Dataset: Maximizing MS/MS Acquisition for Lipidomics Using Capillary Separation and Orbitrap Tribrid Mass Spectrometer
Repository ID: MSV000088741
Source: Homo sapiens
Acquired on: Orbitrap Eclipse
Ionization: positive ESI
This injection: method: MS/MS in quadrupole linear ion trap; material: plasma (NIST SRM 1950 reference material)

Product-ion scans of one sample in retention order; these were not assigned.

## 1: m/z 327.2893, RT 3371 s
54.9000:3% 56.9361:11% 58.9720:7% 66.9580:4% 81.0060:3% 85.0620:6% 88.0381:3% 95.0270:10% 98.9570:100% 109.0370:4% 113.0211:3% 121.0740:3% 151.9430:6% 153.0530:22% 171.0081:6% 175.0630:12% 183.1341:3% 214.9810:7% 227.9630:8% 229.1570:9% 233.0421:46% 241.9251:5% 250.9290:8% 251.3040:5% 267.0481:3% 285.2280:3% 291.1981:4% 309.0760:7%

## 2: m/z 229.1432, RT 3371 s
42.9450:4% 54.9951:15% 56.9790:11% 69.0860:20% 71.0820:3% 81.0441:3% 83.0761:7% 88.0660:9% 95.0670:9% 97.0730:5% 99.0311:5% 100.0930:100% 100.9871:6% 105.0710:8% 107.9520:7% 109.0510:5% 111.0060:3% 114.0200:13% 115.0150:10% 121.0210:3% 123.0351:3% 145.0560:4% 147.0600:3% 151.0240:15% 159.0370:5% 173.0590:5% 183.0660:4% 201.0250:4%

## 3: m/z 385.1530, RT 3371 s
73.0330:17% 74.0590:8% 74.9950:8% 91.1261:26% 99.0180:8% 148.9330:35% 151.1060:8% 167.0490:19% 221.0450:23% 221.9780:12% 223.0741:39% 225.1410:58% 226.0040:20% 226.9601:100% 227.9900:8% 229.0690:19% 238.8710:14% 239.1821:15% 240.8370:8% 241.1850:37% 297.1181:26% 298.0840:11% 299.0880:11% 301.1500:26% 358.3370:23% 358.7220:48% 359.0781:16% 370.2491:9%

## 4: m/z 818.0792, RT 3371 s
121.1581:9% 184.1420:19% 290.9601:19% 298.9570:9% 328.7260:7% 354.9840:14% 356.7120:25% 383.7461:8% 384.6871:14% 385.0500:9% 400.7250:13% 412.7341:10% 426.7890:8% 439.1611:8% 442.5250:9% 468.7490:22% 469.2100:11% 484.0210:7% 485.0191:16% 509.8990:11% 510.9600:27% 525.9230:27% 537.7890:8% 538.2510:9% 552.8710:100% 566.0800:11% 651.4520:8% 758.1340:16%

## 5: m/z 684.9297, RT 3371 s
73.0100:18% 91.0450:23% 149.9961:18% 201.9471:12% 221.1261:19% 224.9400:14% 238.9851:28% 298.7000:19% 341.8701:22% 354.9870:81% 356.0001:49% 359.0551:100% 359.9280:88% 426.8970:23% 429.1690:59% 429.9820:43% 430.3930:15% 468.7040:39% 476.7390:19% 511.1801:13% 518.8691:72% 521.7380:15% 532.8331:21% 534.8800:33% 549.0580:26% 552.8441:25% 553.2160:16% 620.9340:35%

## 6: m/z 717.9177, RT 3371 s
184.0411:100% 387.6690:40% 400.7601:31% 401.7300:44% 403.6900:21% 427.8751:18% 429.0070:43% 429.8620:56% 444.7970:19% 469.0080:36% 483.9891:23% 495.7650:25% 496.7451:44% 510.9061:31% 511.9000:19% 513.8550:53% 522.7930:24% 524.8901:46% 525.7200:23% 527.0520:27% 528.7051:21% 538.9001:23% 543.1631:27% 552.8260:31% 581.8491:59% 594.8481:45% 608.9880:33% 619.9660:20%

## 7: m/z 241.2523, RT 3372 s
54.9330:43% 57.0311:100% 69.0420:76% 71.0640:21% 83.0990:87% 90.9810:26% 95.0320:31% 97.0000:67% 105.0440:44% 109.0780:56% 110.9820:28% 113.0651:19% 114.0301:25% 121.1270:37% 135.0631:26% 137.1270:19% 139.1061:35% 149.1850:17% 153.0841:23% 157.0540:48% 181.0430:19% 185.0741:37% 195.1660:17% 197.0131:18% 199.1831:38% 213.1300:45% 222.8650:35% 223.1740:37%

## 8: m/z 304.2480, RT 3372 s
55.0000:6% 57.0010:4% 69.0470:37% 71.0120:4% 74.0030:2% 81.0690:4% 87.9550:2% 91.0800:3% 95.1011:3% 99.0240:10% 101.0310:3% 109.1070:2% 111.0620:100% 113.0670:16% 117.0281:3% 122.0320:3% 146.1741:2% 180.9561:3% 202.0760:3% 213.1110:2% 215.1371:4% 220.2581:3% 260.8470:2% 268.0941:2% 269.0150:3% 286.1700:8%

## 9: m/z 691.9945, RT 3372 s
353.6691:11% 381.3351:9% 381.7881:16% 383.0451:9% 396.7730:13% 397.7500:33% 423.7220:40% 424.7110:12% 438.4111:9% 438.9360:21% 440.0020:10% 465.8960:33% 466.7260:12% 470.7500:10% 480.7891:20% 481.5600:9% 481.9410:14% 485.8881:11% 507.8630:40% 512.0681:9% 522.9120:53% 539.9890:14% 550.0160:100% 554.8370:13% 582.0341:32% 631.7490:11% 632.0760:18% 678.2080:14%

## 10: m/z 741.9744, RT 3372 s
183.8120:15% 184.1130:100% 185.0601:27% 408.2391:10% 408.7360:9% 423.8091:6% 450.3830:10% 465.5530:7% 466.7820:11% 471.7060:7% 492.8761:24% 507.3111:8% 508.0401:16% 521.8000:11% 526.7690:11% 534.7770:12% 535.2470:17% 539.7440:7% 555.6130:8% 556.0820:9% 559.6990:10% 574.6730:9% 616.6730:13% 698.6980:7% 721.8630:6% 722.4720:6% 739.8220:15% 740.1480:12%

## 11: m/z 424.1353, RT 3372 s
54.9540:5% 56.9520:8% 83.1070:3% 84.9910:2% 99.0160:100% 110.9000:2% 133.1140:6% 149.1361:2% 163.1290:3% 225.0120:3% 283.0491:2% 310.9240:3% 347.2080:2% 352.0290:4% 353.6910:57% 354.3860:6% 355.9600:2% 358.1071:3% 365.1270:3% 367.6681:6% 373.3541:2% 381.6971:12% 382.0570:4% 382.3840:2% 400.0250:3% 405.9470:3% 406.3460:2%

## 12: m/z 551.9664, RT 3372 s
148.9930:5% 167.0390:8% 221.1220:17% 222.0710:6% 223.0680:17% 225.0020:11% 226.0480:8% 227.0590:12% 239.0641:25% 240.1060:14% 240.9270:17% 295.0910:8% 297.1160:10% 298.9640:8% 300.2691:3% 301.0851:14% 355.0010:6% 355.7550:29% 356.9160:3% 369.1400:8% 371.1021:11% 382.8050:16% 383.7591:100% 424.8880:4% 425.8100:65% 467.8690:36% 481.9330:3% 509.9460:15%

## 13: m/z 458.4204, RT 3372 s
89.1000:22% 108.9731:25% 120.8551:34% 129.9440:20% 136.0650:25% 153.0691:46% 175.1920:19% 177.0441:20% 181.1191:41% 194.0661:40% 194.7971:34% 203.2420:48% 273.0160:30% 283.1380:29% 285.2160:29% 292.0930:29% 308.2521:100% 308.6951:28% 311.1660:21% 342.2500:19% 356.8000:24% 358.1780:19% 359.9350:20% 370.9680:23% 397.8130:19% 398.3120:30% 410.5021:21% 423.4001:22%

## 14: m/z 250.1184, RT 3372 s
43.0331:14% 57.0340:100% 58.0450:12% 58.9640:38% 69.9101:18% 79.0311:13% 80.9640:45% 99.0260:14% 100.9810:57% 107.1330:13% 119.1530:39% 119.9530:11% 121.0441:25% 134.0280:22% 136.9330:18% 149.9660:25% 154.1260:10% 161.0400:17% 162.0490:37% 164.0680:18% 190.2071:36% 194.0890:35% 204.0650:35% 206.0661:11% 207.9390:25% 215.2620:11% 222.0750:47% 232.1170:82%

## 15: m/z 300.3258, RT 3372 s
54.9920:14% 56.9570:100% 57.9541:24% 68.9700:31% 70.9980:32% 83.0070:18% 85.0800:60% 88.9331:23% 96.9890:26% 111.1161:19% 114.1391:20% 136.1771:21% 139.1070:19% 139.9451:21% 151.0540:25% 163.0321:21% 198.1220:27% 226.9310:15% 229.1170:17% 240.0521:50% 240.9981:30% 254.9761:18% 264.0520:16% 265.1771:19% 281.8510:42% 282.2121:71% 283.2251:41% 283.9980:16%

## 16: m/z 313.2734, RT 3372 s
54.9440:85% 57.0230:5% 73.0020:3% 79.0431:4% 81.0201:50% 91.0871:87% 91.9430:45% 97.0520:2% 99.0510:13% 100.0551:4% 109.0870:2% 111.0801:2% 148.9790:37% 149.9650:27% 153.0750:7% 225.0910:100% 226.1030:3%

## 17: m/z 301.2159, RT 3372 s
54.9601:55% 56.9270:22% 71.0360:23% 99.0950:47% 111.0090:24% 113.0130:49% 121.0240:25% 122.9981:26% 131.0080:23% 133.1661:27% 135.1780:26% 154.9121:22% 161.0190:24% 173.1901:30% 180.9931:22% 185.1661:23% 195.0851:26% 199.0740:26% 211.0081:62% 213.2110:26% 219.0120:24% 227.0891:31% 237.1880:24% 241.0210:33% 254.9970:100% 256.9661:31% 273.0301:28% 283.0261:67%

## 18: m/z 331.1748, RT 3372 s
54.9120:9% 56.9820:6% 68.9820:5% 70.9330:5% 73.0191:6% 83.1161:7% 84.9990:3% 89.0200:4% 92.0731:3% 95.1290:4% 99.0700:100% 107.9631:5% 109.1340:5% 116.9610:7% 123.0410:4% 147.0940:2% 148.9520:3% 174.9660:3% 176.8570:2% 201.0501:2% 227.2891:3% 228.8730:3% 229.2011:6% 235.0080:3% 243.1641:3% 244.7391:3% 271.0150:17% 313.2570:6%

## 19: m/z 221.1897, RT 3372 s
56.9300:9% 73.0070:100% 74.9770:5% 77.0020:3% 81.0740:2% 90.9710:94% 95.0340:11% 105.0061:4% 109.0830:2% 133.1050:5% 137.0621:13% 142.9950:4% 151.0940:4% 161.0821:8% 165.0110:13% 175.0280:4% 179.0441:16% 193.0531:3% 203.0651:2% 207.0020:4%

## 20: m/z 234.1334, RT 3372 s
55.0180:8% 56.9471:12% 70.9100:8% 83.0831:11% 85.0720:5% 88.0141:4% 88.9541:12% 99.0161:4% 101.0680:6% 109.0430:8% 111.0920:51% 113.9890:4% 117.1160:4% 121.9950:6% 128.9480:6% 146.8480:9% 147.1580:5% 155.1010:54% 173.0591:100% 174.1841:5% 177.0670:5% 178.0330:8% 188.0481:6% 192.1150:10% 199.0291:15% 206.0390:15% 216.2530:8% 217.0591:69%

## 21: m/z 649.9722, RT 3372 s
184.0920:21% 381.7451:30% 396.6680:21% 397.4160:26% 398.4640:16% 399.7371:23% 438.6831:25% 441.8800:22% 446.9410:16% 455.9501:19% 458.1940:14% 460.9770:19% 465.8280:51% 470.8440:15% 481.0020:30% 482.0401:16% 482.8281:25% 483.9690:16% 498.0461:26% 507.9870:76% 508.4720:19% 511.5700:17% 522.6600:35% 522.9610:28% 549.9460:100% 550.5010:21% 580.1921:14% 582.0360:18%

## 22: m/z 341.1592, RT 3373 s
56.9940:10% 68.9470:2% 71.0460:6% 73.0250:57% 80.9630:5% 91.0141:51% 95.0360:3% 97.0910:4% 99.0891:100% 109.1160:2% 111.0500:2% 123.0761:2% 135.0140:2% 211.1321:3% 269.1550:4% 325.0610:21%

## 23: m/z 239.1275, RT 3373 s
56.9840:25% 58.9570:8% 68.9150:8% 71.0631:9% 72.9611:32% 81.0950:8% 89.0880:27% 91.0360:59% 95.0610:13% 105.0530:27% 109.0291:22% 119.0801:5% 123.0530:20% 133.0200:15% 137.0120:5% 151.0570:4% 154.9990:5% 161.1480:9% 162.9411:10% 165.0570:5% 166.9910:5% 169.0930:12% 179.2071:5% 182.9360:10% 192.9760:10% 197.0140:7% 210.9040:9% 221.0530:100%

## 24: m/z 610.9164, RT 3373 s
72.9731:9% 167.1410:6% 167.9420:5% 220.8420:9% 221.1820:9% 226.1980:5% 238.9650:13% 240.1301:14% 284.9141:13% 285.8960:5% 286.2021:12% 298.9460:19% 299.8931:9% 355.1280:61% 356.1010:100% 356.8880:9% 373.1561:5% 384.8010:12% 414.8751:7% 416.3911:8% 425.3180:6% 426.8061:17% 456.7570:6% 462.9190:6% 469.0160:11% 511.0310:19% 514.8220:21% 593.2560:10%

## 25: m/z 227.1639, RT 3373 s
54.9740:100% 57.0160:3% 72.9570:18% 83.0721:48% 209.0960:3%

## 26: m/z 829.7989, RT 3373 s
81.0300:6% 86.0531:8% 95.0220:5% 146.9911:7% 184.0560:18% 225.1730:7% 243.0331:6% 253.1360:3% 327.8710:3% 507.8630:3% 514.1320:3% 523.3651:13% 523.7090:9% 542.4531:4% 566.5290:5% 570.1050:6% 570.6321:100% 576.8330:5% 624.4210:3% 629.3701:3% 646.4750:18% 646.8901:6% 668.1031:3% 699.2620:5% 720.7120:3% 770.2610:6% 770.7790:4% 780.7170:3%

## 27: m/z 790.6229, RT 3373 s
86.0960:3% 88.1170:2% 97.0451:2% 124.1350:3% 142.0830:3% 146.9310:3% 184.0551:100% 185.0110:22% 186.0960:10% 269.0171:2% 357.0941:2% 368.3750:3% 372.8070:2% 506.8490:2% 536.8231:2% 547.4230:2% 556.1561:2% 571.1880:2% 585.5370:2% 607.6421:5% 644.0851:4% 649.5330:2% 664.0290:5% 692.7900:2% 731.3350:2% 731.8290:3% 746.1290:2%

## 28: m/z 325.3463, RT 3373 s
54.9400:18% 57.0101:100% 59.0190:11% 68.9830:22% 71.0361:49% 80.9970:26% 83.0200:28% 85.1130:68% 95.1040:11% 97.1121:44% 101.0321:13% 104.9450:11% 108.9120:30% 110.9250:10% 121.0671:20% 123.0040:14% 124.9341:15% 151.0010:11% 153.0380:11% 191.1921:9% 229.1300:10% 239.0960:19% 257.1060:10% 265.0271:20% 269.2581:20% 271.2180:10% 306.9880:17% 307.3780:28%

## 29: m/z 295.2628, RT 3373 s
56.9350:13% 73.0500:26% 91.0711:25% 95.0311:2% 137.0940:2% 149.0410:2% 161.0640:2% 179.1190:2% 221.2030:4% 222.0840:2% 225.0480:100% 227.0060:19% 228.9320:2% 249.1010:5%

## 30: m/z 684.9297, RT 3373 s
73.0270:28% 91.0331:21% 220.8250:18% 221.1420:15% 222.0821:17% 225.0151:15% 226.9120:29% 239.1780:33% 284.9281:18% 287.0340:15% 299.0050:29% 340.8150:17% 355.0130:38% 356.1550:15% 357.1420:56% 358.9741:100% 360.1110:25% 360.9840:90% 371.0031:21% 428.9431:42% 429.9970:17% 430.8140:29% 431.1950:51% 469.8200:19% 476.8421:15% 518.7200:15% 519.8450:22% 554.0461:30%

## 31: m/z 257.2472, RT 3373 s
55.0120:18% 56.8941:40% 68.9881:23% 71.0370:18% 80.9281:26% 82.9880:36% 95.1071:36% 98.9581:47% 101.0461:46% 105.0680:30% 111.0470:42% 123.0580:100% 128.9830:73% 133.1371:23% 142.1511:20% 147.0811:23% 148.9561:27% 159.1550:24% 160.9901:29% 171.0410:31% 175.1870:49% 185.1301:24% 198.9951:25% 203.0030:24% 213.1171:32% 216.9591:58% 231.2740:20% 241.1840:37%

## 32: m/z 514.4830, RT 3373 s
70.9920:9% 85.1050:9% 88.0820:100% 120.9930:6% 125.0660:6% 217.1890:6% 297.8710:4% 331.1790:4% 356.6590:66% 357.0651:40% 358.8100:13% 359.3650:6% 365.3920:4% 371.8751:4% 377.1780:5% 384.2721:8% 384.8540:79% 398.9680:12% 422.8000:6% 426.9190:6% 427.2220:13% 430.3531:21% 430.8210:16% 441.1481:6% 441.8150:10% 443.4520:11% 454.5440:4% 472.3900:13%

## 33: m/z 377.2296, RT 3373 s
57.0721:9% 68.8950:8% 71.0220:19% 74.0450:14% 102.0540:65% 105.1110:21% 109.0810:9% 120.8680:8% 134.9240:10% 179.0321:24% 188.1400:11% 227.2740:7% 236.0350:7% 251.7581:8% 257.0620:12% 270.9561:10% 281.1360:11% 284.1561:11% 285.1441:12% 287.0010:8% 288.9510:9% 305.1611:10% 306.2780:7% 314.0010:10% 318.3591:10% 335.2350:37% 336.2600:100% 337.2160:7%

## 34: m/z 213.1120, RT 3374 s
55.0110:71% 56.9030:61% 67.0040:15% 69.0160:100% 73.0270:15% 81.0250:18% 83.0850:29% 88.0381:15% 93.0100:13% 95.0230:14% 96.9550:20% 99.0330:61% 107.0200:14% 108.9940:16% 110.8830:13% 121.1200:17% 126.0710:25% 127.1170:17% 129.0071:19% 135.1520:13% 139.0800:15% 141.0320:43% 152.9570:11% 157.1300:54% 167.1240:16% 171.0520:19% 185.0610:16% 195.0531:16%

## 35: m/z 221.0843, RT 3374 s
44.9370:6% 56.9901:7% 58.9691:3% 68.9960:3% 73.0031:17% 75.0181:11% 81.0010:3% 89.0100:3% 91.0181:22% 92.0190:2% 93.0270:13% 95.1150:4% 107.0810:2% 109.1000:5% 111.0361:2% 121.0441:6% 139.0360:4% 149.0040:100% 163.0450:3% 167.0000:2% 177.0761:3% 181.0681:3% 205.0460:4% 208.9050:8%

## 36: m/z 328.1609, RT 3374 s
56.9460:9% 71.0110:2% 73.0140:12% 73.9790:4% 84.9840:6% 90.9820:7% 95.0201:3% 97.0010:3% 98.9820:20% 111.0291:5% 120.9200:3% 123.1350:3% 154.0100:5% 169.9580:2% 174.9960:4% 221.1800:92% 225.0390:43% 226.0741:2% 226.8090:2% 227.1591:4% 234.0060:5% 238.1840:3% 239.0220:100% 239.8940:3% 244.0701:3% 252.0131:5% 254.9901:2% 309.9281:4%

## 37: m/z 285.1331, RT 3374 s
54.8910:17% 57.0111:54% 62.9150:21% 68.9630:15% 71.0551:26% 81.0200:22% 85.0730:17% 88.0201:35% 88.9691:13% 95.0761:18% 97.0400:10% 99.0830:68% 103.0850:13% 109.1040:20% 125.0780:28% 132.9760:11% 142.0340:31% 143.0250:37% 144.0591:58% 145.0541:12% 160.9870:33% 215.0210:11% 224.9750:13% 243.1480:34% 256.9791:13% 267.1860:34% 268.9420:100% 270.9700:22%

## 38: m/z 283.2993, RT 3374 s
54.9380:10% 56.9861:2% 88.1251:38% 142.0741:100%

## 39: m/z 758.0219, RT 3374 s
72.9520:4% 149.0340:4% 167.0401:5% 184.0640:100% 221.0180:5% 225.0180:8% 239.0511:3% 298.9200:41% 341.1370:4% 354.9641:13% 356.7350:9% 358.9790:18% 384.7570:20% 400.7241:7% 415.0121:18% 426.8590:6% 429.1290:7% 442.8540:8% 468.7180:8% 469.0210:4% 483.9711:7% 496.0431:7% 502.9950:6% 510.8190:11% 525.7990:9% 537.9710:5% 552.9520:26% 605.5570:3%

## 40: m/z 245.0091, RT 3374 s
54.9610:86% 55.9370:38% 56.9750:29% 69.0710:28% 70.0520:28% 72.9570:29% 81.0750:25% 84.0630:62% 93.1140:38% 94.9921:42% 97.0880:26% 98.9550:100% 105.0280:38% 109.0010:26% 118.9980:93% 121.0530:35% 133.0960:27% 143.0070:42% 144.9120:34% 157.1221:36% 161.1730:44% 162.9380:55% 183.0200:34% 185.0011:32% 186.0190:57% 189.2241:43% 200.1171:35% 227.0800:35%

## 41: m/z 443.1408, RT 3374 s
56.9420:7% 71.0250:11% 139.0961:14% 148.9980:2% 185.1221:24% 203.0661:100% 203.8401:3% 239.1760:2% 315.2851:3% 373.8150:2%

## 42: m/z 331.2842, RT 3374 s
57.0261:24% 71.0620:17% 72.9910:5% 83.0590:8% 85.0840:6% 90.9701:19% 92.0180:7% 95.0971:18% 97.0240:10% 98.9471:100% 106.9260:8% 108.0210:7% 109.0881:9% 117.0140:6% 121.1441:5% 148.8961:12% 161.0231:8% 165.0611:5% 169.9571:5% 175.1320:4% 176.9720:9% 200.9880:5% 229.0490:5% 233.1690:5% 257.0780:5% 275.1910:6% 312.9290:7% 313.3411:9%

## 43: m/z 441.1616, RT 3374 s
56.9240:10% 58.9730:18% 60.0601:7% 74.0260:10% 88.0591:11% 98.9990:31% 99.9540:10% 102.0870:20% 123.1011:6% 128.8620:7% 159.0980:7% 171.0401:7% 216.1041:8% 304.7400:9% 312.1651:5% 353.1570:24% 356.0340:6% 356.7430:8% 358.2081:13% 370.9290:6% 371.3240:8% 371.7640:100% 372.3770:10% 378.1571:5% 399.4020:16% 399.7451:19% 400.0871:7% 407.0710:10%

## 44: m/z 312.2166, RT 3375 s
57.0211:100% 72.9430:19% 74.0340:11% 91.0770:13% 92.0550:10% 111.0880:17% 121.1180:9% 123.0581:14% 137.0490:14% 147.1600:21% 149.0480:33% 151.1720:13% 161.0150:12% 165.1461:25% 175.0880:13% 189.1021:10% 193.1060:21% 221.1540:49% 222.1100:86% 225.0891:29% 225.9800:34% 231.1160:32% 239.0190:41% 240.0520:88% 249.0770:77% 267.1410:54% 277.1520:23% 295.1820:10%

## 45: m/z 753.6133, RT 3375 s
86.0720:3% 124.9360:2% 184.0201:100% 185.0741:26% 186.1300:10% 382.6981:2% 508.7621:4% 550.8640:4% 570.6711:3% 572.4450:6%

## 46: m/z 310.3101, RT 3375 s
56.9851:37% 58.9551:60% 60.0000:26% 69.0190:35% 81.0600:12% 83.0870:31% 84.9310:11% 95.1250:16% 97.1010:46% 101.0731:100% 107.1390:10% 109.1380:23% 111.0810:16% 114.0711:14% 123.0470:24% 124.0180:16% 125.0001:8% 134.9820:24% 136.9991:10% 149.0480:24% 176.9450:12% 191.0611:14% 233.0491:9% 250.0820:15% 265.1410:16% 275.1120:20% 292.2670:8% 293.2870:23%

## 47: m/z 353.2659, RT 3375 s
54.9760:12% 57.0470:46% 68.9600:35% 71.0540:43% 73.9861:14% 81.0981:20% 83.0391:26% 85.0300:27% 99.0270:100% 100.0890:56% 109.1300:11% 111.1311:39% 121.1400:12% 123.1320:15% 129.0600:10% 136.9970:11% 177.0530:14% 191.1360:16% 195.1740:13% 203.2060:11% 221.1940:11% 232.9880:32% 265.0121:14% 292.9411:18% 293.2921:21% 297.1830:27% 335.1030:24% 336.3740:10%

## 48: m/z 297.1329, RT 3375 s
54.9520:29% 56.9380:20% 69.0250:12% 71.0110:6% 73.0270:24% 74.0730:6% 74.9760:7% 82.9760:15% 91.0411:23% 93.1030:12% 95.0370:4% 97.0540:9% 111.0601:11% 121.1440:7% 123.1301:6% 137.0351:4% 176.9761:4% 180.9811:4% 198.9991:4% 209.0991:4% 225.0311:46% 226.0390:13% 226.9451:100% 229.0760:16% 279.1790:10% 281.1350:9% 282.8751:10% 283.2040:5%

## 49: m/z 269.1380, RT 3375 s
54.9590:31% 55.9770:15% 57.0251:25% 69.9500:3% 71.9140:3% 81.0121:10% 84.0890:4% 85.0410:4% 86.0600:4% 90.9520:5% 95.0620:4% 99.0460:100% 100.1070:66% 107.1301:3% 108.9450:4% 111.0160:4% 125.0660:6% 134.1240:3% 135.1031:4% 141.9660:3% 142.9841:3% 153.9440:3% 158.1181:24% 195.9840:3% 200.1280:5% 207.0760:5% 210.0581:6% 228.0490:10%

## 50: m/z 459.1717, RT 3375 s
72.9761:33% 102.0850:11% 149.0090:58% 150.0560:21% 167.0370:52% 168.0500:24% 221.0231:31% 221.9740:43% 224.9771:100% 226.0450:62% 226.9050:9% 227.8380:18% 239.1070:92% 240.0600:55% 281.3330:9% 282.1591:13% 283.9470:11% 294.7661:9% 295.2200:11% 296.0470:27% 299.0110:45% 299.8871:79% 304.9480:7% 370.1060:20% 383.0340:7% 383.4070:31% 389.9860:7% 400.1160:7%

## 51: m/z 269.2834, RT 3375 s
54.9281:31% 57.0260:6% 69.0671:3% 80.9640:5% 83.0370:3% 95.0931:3% 97.1160:3% 98.9790:100% 111.0591:2% 125.0380:4% 185.0910:2% 213.1410:3%
